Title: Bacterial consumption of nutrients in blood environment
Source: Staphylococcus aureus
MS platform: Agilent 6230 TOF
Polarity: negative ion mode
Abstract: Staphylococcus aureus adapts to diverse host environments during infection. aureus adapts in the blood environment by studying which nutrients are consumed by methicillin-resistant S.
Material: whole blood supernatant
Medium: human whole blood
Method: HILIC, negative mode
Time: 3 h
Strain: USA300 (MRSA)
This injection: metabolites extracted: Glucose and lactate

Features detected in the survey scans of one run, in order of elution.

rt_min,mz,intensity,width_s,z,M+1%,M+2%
3.90,219.958,3.1e4,87,-,-,-
3.90,176.945,3.0e4,111,-,-,-
3.90,162.838,1.7e4,79,-,-,-
3.92,121.943,1.5e4,79,-,-,-
3.92,291.916,1.1e4,9,-,-,-
3.92,195.932,9.5e3,14,-,-,-
3.93,256.922,1.6e4,14,-,-,-
3.93,840.533,1.5e4,31,-,-,-
3.93,173.046,1.1e4,11,-,-,-
3.93,387.115,8.3e3,23,-,-,-
3.93,202.092,7.6e3,7,-,-,-
3.93,183.019,7.5e3,7,-,-,-
3.93,309.991,7.1e3,25,-,-,-
3.93,219.052,6.7e3,25,-,-,-
3.95,241.940,2.9e4,40,1,18,21
3.95,111.867,1.1e4,7,-,-,-
3.95,267.099,8.8e3,7,-,-,-
3.95,171.006,8.2e3,25,-,-,-
3.95,309.987,6.4e3,6,-,-,-
3.97,92.927,1.9e4,110,-,-,-
3.97,318.920,8.7e3,37,-,-,-
3.98,293.909,2.0e4,18,-,-,-
3.98,321.914,1.7e4,43,-,-,-
3.98,842.540,1.3e4,32,-,-,-
3.98,240.936,1.3e4,38,-,-,-
3.98,103.001,1.0e4,95,-,-,-
3.98,174.970,9.5e3,6,-,-,-
3.98,215.874,8.1e3,65,-,-,-
3.98,902.522,7.0e3,39,-,-,-
4.00,220.957,1.1e4,40,-,-,-
4.00,320.916,1.1e4,38,-,-,-
4.00,277.906,7.8e3,46,-,-,-
4.00,841.536,7.7e3,32,-,-,-
4.00,201.046,7.6e3,13,-,-,-
4.02,258.916,1.4e4,55,-,-,-
4.02,255.031,1.3e4,30,-,-,-
4.02,824.544,1.2e4,32,1,58,-
4.02,230.008,1.1e4,19,-,-,-
4.02,336.913,1.1e4,12,-,-,-
4.02,209.018,8.8e3,10,-,-,-
4.02,254.939,7.6e3,9,-,-,-
4.02,248.043,7.1e3,13,-,-,-
4.03,198.924,1.4e4,61,-,-,-
4.03,232.942,8.8e3,12,-,-,-
4.03,129.017,8.7e3,12,-,-,-
4.03,814.516,7.4e3,30,1,66,-
4.05,372.898,2.1e4,28,-,-,-
4.05,160.841,1.9e4,78,-,-,-
4.05,1022.468,9.2e3,9,-,-,-
4.05,525.229,7.8e3,20,-,-,-
4.05,216.028,7.1e3,30,-,-,-
4.05,439.234,6.7e3,26,-,-,-
4.07,223.949,1.4e4,88,-,-,-
4.07,282.995,1.2e4,15,-,-,-
4.07,1037.997,8.7e3,15,-,-,-
4.07,157.979,8.7e3,21,-,-,-
4.07,296.978,7.3e3,35,-,-,-
4.08,276.908,3.7e4,34,-,-,-
4.08,256.926,1.7e4,9,-,-,-
4.08,275.932,1.0e4,20,-,-,-
4.08,369.108,7.7e3,11,-,-,-
4.10,303.921,1.5e4,50,-,-,-
4.10,133.947,1.3e4,16,-,-,-
4.10,202.096,9.0e3,22,-,-,-
4.10,405.226,6.2e3,8,-,-,-
4.12,178.942,2.3e4,92,-,-,-
4.12,296.893,1.6e4,45,-,-,-
4.12,878.531,1.6e4,30,1,48,-
4.12,843.547,1.3e4,34,1,72,-
4.12,236.921,1.2e4,37,-,-,-
4.12,195.933,9.3e3,41,-,-,-
4.12,874.491,8.1e3,30,1,61,-
4.12,362.941,8.1e3,85,-,-,-
4.12,270.935,7.9e3,8,-,-,-
4.12,351.053,6.4e3,11,-,-,-
4.15,514.323,3.5e4,12,1,31,-
4.15,278.902,1.2e4,57,-,-,-
4.15,356.896,9.1e3,37,-,-,-
4.15,333.062,7.8e3,51,-,-,-
4.17,539.137,3.6e4,14,1,23,40
4.17,224.047,1.2e4,38,-,-,-
4.17,607.127,8.3e3,14,-,-,-
4.17,854.584,7.9e3,13,-,-,-
4.17,876.501,7.5e3,35,-,-,-
4.17,936.493,6.6e3,36,1,68,-
4.17,503.152,6.2e3,23,-,-,-
4.18,549.166,2.8e4,14,1,31,-
4.18,135.026,1.4e4,48,-,-,-
4.18,1037.986,8.2e3,8,-,-,-
4.18,597.102,7.5e3,14,-,-,-
4.18,299.924,6.8e3,37,-,-,-
4.20,278.113,1.6e4,34,-,-,-
4.20,617.154,1.3e4,14,-,-,-
4.20,220.956,1.3e4,9,-,-,-
4.20,246.010,9.5e3,11,-,-,-
4.20,225.000,7.0e3,10,-,-,-
4.20,374.887,6.6e3,19,-,-,-
4.22,301.925,2.3e4,47,-,-,-
4.22,146.029,2.1e4,80,-,-,-
4.22,164.956,1.4e4,86,-,-,-
4.22,189.004,1.3e4,67,-,-,-
4.22,232.938,9.0e3,24,-,-,-
4.22,964.542,6.5e3,31,-,-,-
4.23,158.990,2.4e4,156,-,-,-
4.23,336.923,1.4e4,17,-,-,-
4.23,204.974,1.2e4,44,-,-,-
4.23,301.076,1.1e4,8,-,-,-
4.23,244.014,1.0e4,8,-,-,-
4.23,248.040,7.7e3,14,-,-,-
4.23,918.540,7.0e3,28,-,-,-
4.25,850.556,2.1e4,33,1,58,-
4.25,256.930,1.6e4,10,-,-,-
4.25,1022.491,1.1e4,22,1,57,-
4.25,243.035,8.3e3,22,-,-,-
4.27,222.050,2.9e4,57,-,-,-
4.27,293.920,1.7e4,11,-,-,-
4.27,356.902,1.1e4,12,-,-,-
4.27,634.328,9.0e3,41,-,-,-
4.27,366.159,7.6e3,33,-,-,-
4.27,880.548,6.2e3,34,-,-,-
4.28,280.107,7.2e3,13,-,-,-
4.28,195.967,6.3e3,19,-,-,-
4.30,378.917,1.0e4,318,-,-,-
4.30,195.936,9.1e3,9,-,-,-
4.30,375.185,7.9e3,25,-,-,-
4.32,270.948,1.2e4,5,-,-,-
4.32,225.002,7.8e3,7,-,-,-
4.32,338.906,6.4e3,9,-,-,-
4.33,633.324,2.3e4,40,-,-,-
4.33,364.163,1.8e4,30,-,-,-
4.33,348.168,1.4e4,44,-,-,-
4.33,186.003,1.2e4,61,-,-,-
4.33,912.514,6.5e3,21,1,56,-
4.35,852.570,1.8e4,32,1,53,-
4.35,174.976,9.9e3,14,-,-,-
4.37,283.004,1.4e4,34,-,-,-
4.37,952.504,8.5e3,35,1,59,-
4.37,202.100,7.4e3,17,-,-,-
4.38,894.545,2.4e4,32,-,-,-
4.38,819.543,1.7e4,42,-,-,-
4.38,884.517,1.3e4,33,1,60,87
4.38,391.184,1.1e4,37,-,-,-
4.38,855.567,7.5e3,7,-,-,-
4.40,133.921,9.9e3,7,-,-,-
4.40,962.530,9.8e3,32,1,65,-
4.40,525.231,6.5e3,14,-,-,-
4.42,296.977,8.6e3,35,-,-,-
4.42,954.511,6.9e3,46,-,-,-
4.42,190.063,6.8e3,8,-,-,-
4.43,895.550,1.3e4,34,-,-,-
4.43,99.970,1.1e4,68,-,-,-
4.43,801.553,7.9e3,40,-,-,-
4.43,358.192,6.3e3,19,-,-,-
4.45,405.225,6.9e3,6,-,-,-
4.47,124.984,1.3e4,12,-,-,-
4.47,820.549,1.1e4,48,-,-,-
4.47,229.996,1.1e4,9,-,-,-
4.47,1037.997,9.2e3,15,-,-,-
4.47,171.003,7.0e3,31,-,-,-
4.47,231.986,6.5e3,13,-,-,-
4.48,514.323,3.6e4,10,1,28,-
4.48,800.543,1.2e4,32,-,-,-
4.48,1023.505,7.3e3,20,1,69,-
4.50,896.559,1.3e4,36,1,47,-
4.50,256.939,1.2e4,10,-,-,-
4.50,852.558,9.5e3,4,-,-,-
4.50,242.091,7.6e3,12,-,-,-
4.50,192.034,6.7e3,9,-,-,-
4.52,565.320,1.3e4,11,1,41,-
4.52,101.967,6.9e3,56,-,-,-
4.52,333.058,6.6e3,12,-,-,-
4.53,829.576,1.8e4,39,-,-,-
4.53,938.532,1.6e4,36,-,-,-
4.53,887.533,8.2e3,41,1,65,-
4.53,442.183,7.8e3,22,-,-,-
4.55,151.050,2.2e4,54,-,-,-
4.55,793.533,2.2e4,37,-,-,-
4.55,871.550,2.0e4,37,-,-,-
4.55,187.008,1.7e4,70,-,-,-
4.55,854.568,1.5e4,43,1,58,-
4.55,928.506,1.2e4,35,-,-,-
4.55,313.160,8.7e3,6,-,-,-
4.55,219.008,7.0e3,27,-,-,-
4.55,930.510,6.2e3,38,-,-,-
4.57,224.044,9.1e3,14,-,-,-
4.58,300.065,2.1e4,64,-,-,-
4.58,794.532,2.1e4,41,1,53,-
4.58,1022.499,1.0e4,31,-,-,-
4.58,259.041,8.6e3,57,-,-,-
4.62,145.975,3.8e4,70,-,-,-
4.62,860.517,1.7e4,36,1,47,60
4.62,355.918,1.0e4,64,-,-,-
4.62,939.535,9.0e3,35,1,54,-
4.63,1006.521,7.5e3,37,1,61,-
4.63,329.088,7.4e3,17,-,-,-
4.63,296.891,7.1e3,9,-,-,-
4.63,929.510,6.3e3,39,-,-,-
4.65,223.045,1.5e4,47,-,-,-
4.65,132.012,1.1e4,7,-,-,-
4.67,336.927,2.4e4,52,-,-,-
